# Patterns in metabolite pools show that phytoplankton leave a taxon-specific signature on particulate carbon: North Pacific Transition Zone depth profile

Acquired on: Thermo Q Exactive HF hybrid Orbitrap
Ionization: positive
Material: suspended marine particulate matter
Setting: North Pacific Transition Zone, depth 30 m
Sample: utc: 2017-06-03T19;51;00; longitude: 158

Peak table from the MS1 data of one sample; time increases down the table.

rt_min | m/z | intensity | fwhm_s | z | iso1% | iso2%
8.02 | 172.133 | 3.2e5 | 15 | - | - | -
8.02 | 234.918 | 2.3e5 | 64 | - | - | -
8.02 | 86.061 | 1.7e5 | 70 | - | - | -
8.02 | 191.089 | 1.3e5 | 16 | - | - | -
8.02 | 223.977 | 1.1e5 | 30 | - | - | -
8.02 | 228.196 | 1.0e5 | 54 | - | - | -
8.02 | 189.113 | 8.2e4 | 31 | - | - | -
8.02 | 181.108 | 7.7e4 | 32 | - | - | -
8.02 | 124.076 | 7.5e4 | 48 | - | - | -
8.02 | 428.276 | 7.2e4 | 34 | - | - | -
8.02 | 199.064 | 7.0e4 | 10 | - | - | -
8.02 | 137.071 | 7.0e4 | 12 | - | - | -
8.02 | 275.103 | 6.9e4 | 12 | - | - | -
8.03 | 93.058 | 3.1e5 | 15 | - | - | -
8.03 | 147.113 | 8.6e4 | 20 | - | - | -
8.03 | 144.065 | 8.5e4 | 44 | - | - | -
8.03 | 353.207 | 8.4e4 | 51 | - | - | -
8.03 | 132.081 | 7.6e4 | 13 | - | - | -
8.03 | 243.149 | 5.9e4 | 49 | - | - | -
8.05 | 159.092 | 1.4e5 | 11 | - | - | -
8.05 | 191.103 | 1.1e5 | 27 | - | - | -
8.05 | 262.078 | 1.1e5 | 11 | - | - | -
8.05 | 140.055 | 9.7e4 | 12 | - | - | -
8.05 | 445.274 | 8.8e4 | 28 | - | - | -
8.05 | 108.081 | 7.5e4 | 35 | - | - | -
8.05 | 138.205 | 7.0e4 | 13 | - | - | -
8.05 | 227.525 | 6.7e4 | 8 | - | - | -
8.05 | 109.102 | 6.2e4 | 18 | - | - | -
8.05 | 170.060 | 5.8e4 | 9 | - | - | -
8.05 | 210.076 | 5.7e4 | 9 | - | - | -
8.05 | 82.066 | 5.1e4 | 32 | - | - | -
8.06 | 190.957 | 2.9e5 | 56 | - | - | -
8.06 | 110.060 | 2.8e5 | 18 | - | - | -
8.06 | 159.077 | 1.8e5 | 11 | - | - | -
8.06 | 208.116 | 1.7e5 | 16 | - | - | -
8.06 | 138.176 | 1.4e5 | 5 | - | - | -
8.06 | 275.144 | 1.2e5 | 38 | - | - | -
8.06 | 137.936 | 1.2e5 | 7 | - | - | -
8.06 | 246.134 | 7.8e4 | 29 | - | - | -
8.06 | 123.056 | 7.6e4 | 30 | - | - | -
8.06 | 397.912 | 7.1e4 | 45 | - | - | -
8.06 | 212.894 | 6.4e4 | 35 | - | - | -
8.06 | 106.066 | 4.8e4 | 9 | - | - | -
8.08 | 113.071 | 2.7e5 | 133 | - | - | -
8.08 | 187.108 | 2.3e5 | 51 | - | - | -
8.08 | 208.100 | 1.5e5 | 14 | - | - | -
8.08 | 151.087 | 1.2e5 | 29 | - | - | -
8.08 | 131.162 | 6.7e4 | 5 | - | - | -
8.09 | 166.098 | 2.5e5 | 67 | - | - | -
8.09 | 487.302 | 1.7e5 | 20 | - | - | -
8.09 | 139.087 | 1.3e5 | 87 | - | - | -
8.09 | 178.132 | 8.8e4 | 13 | - | - | -
8.09 | 399.911 | 7.6e4 | 23 | - | - | -
8.09 | 91.095 | 7.6e4 | 18 | - | - | -
8.09 | 88.051 | 6.9e4 | 47 | - | - | -
8.09 | 158.154 | 6.3e4 | 25 | - | - | -
8.09 | 249.091 | 6.0e4 | 7 | - | - | -
8.11 | 136.076 | 1.8e5 | 20 | - | - | -
8.11 | 194.887 | 1.2e5 | 50 | - | - | -
8.11 | 227.531 | 9.8e4 | 9 | - | - | -
8.11 | 126.076 | 6.4e4 | 21 | - | - | -
8.11 | 283.283 | 6.0e4 | 24 | - | - | -
8.11 | 329.280 | 4.7e4 | 11 | - | - | -
8.11 | 60.064 | 4.4e4 | 13 | - | - | -
8.12 | 160.108 | 9.4e4 | 16 | - | - | -
8.12 | 248.150 | 8.7e4 | 20 | - | - | -
8.12 | 370.234 | 7.2e4 | 16 | - | - | -
8.12 | 173.129 | 6.3e4 | 28 | - | - | -
8.12 | 148.039 | 5.7e4 | 9 | - | - | -
8.12 | 210.113 | 5.4e4 | 16 | - | - | -
8.12 | 164.057 | 5.3e4 | 6 | - | - | -
8.12 | 161.096 | 4.9e4 | 7 | - | - | -
8.14 | 226.111 | 3.5e5 | 15 | - | - | -
8.14 | 114.055 | 7.0e4 | 15 | - | - | -
8.14 | 162.103 | 5.4e4 | 6 | - | - | -
8.14 | 115.095 | 5.1e4 | 5 | - | - | -
8.14 | 92.071 | 4.7e4 | 16 | - | - | -
8.14 | 252.144 | 4.3e4 | 9 | - | - | -
8.15 | 354.940 | 7.4e4 | 49 | - | - | -
8.15 | 271.129 | 6.1e4 | 12 | - | - | -
8.17 | 111.056 | 4.6e5 | 130 | - | - | -
8.17 | 170.092 | 4.0e5 | 15 | - | - | -
8.17 | 213.094 | 3.0e5 | 44 | - | - | -
8.17 | 186.076 | 9.3e4 | 34 | - | - | -
8.17 | 129.077 | 7.3e4 | 27 | - | - | -
8.17 | 163.075 | 6.9e4 | 15 | - | - | -
8.17 | 193.155 | 6.7e4 | 23 | - | - | -
8.17 | 175.098 | 6.4e4 | 4 | - | - | -
8.17 | 115.087 | 5.3e4 | 8 | - | - | -
8.17 | 315.192 | 4.9e4 | 7 | - | - | -
8.17 | 393.155 | 4.7e4 | 5 | - | - | -
8.17 | 219.124 | 4.3e4 | 4 | - | - | -
8.17 | 113.048 | 4.3e4 | 9 | - | - | -
8.18 | 188.958 | 3.5e5 | 87 | - | - | -
8.18 | 170.970 | 1.5e5 | 44 | - | - | -
8.18 | 165.102 | 8.8e4 | 8 | - | - | -
8.18 | 128.071 | 7.0e4 | 24 | - | - | -
8.18 | 632.217 | 5.8e4 | 12 | - | - | -
8.18 | 244.118 | 5.5e4 | 4 | - | - | -
8.18 | 396.169 | 4.8e4 | 7 | - | - | -
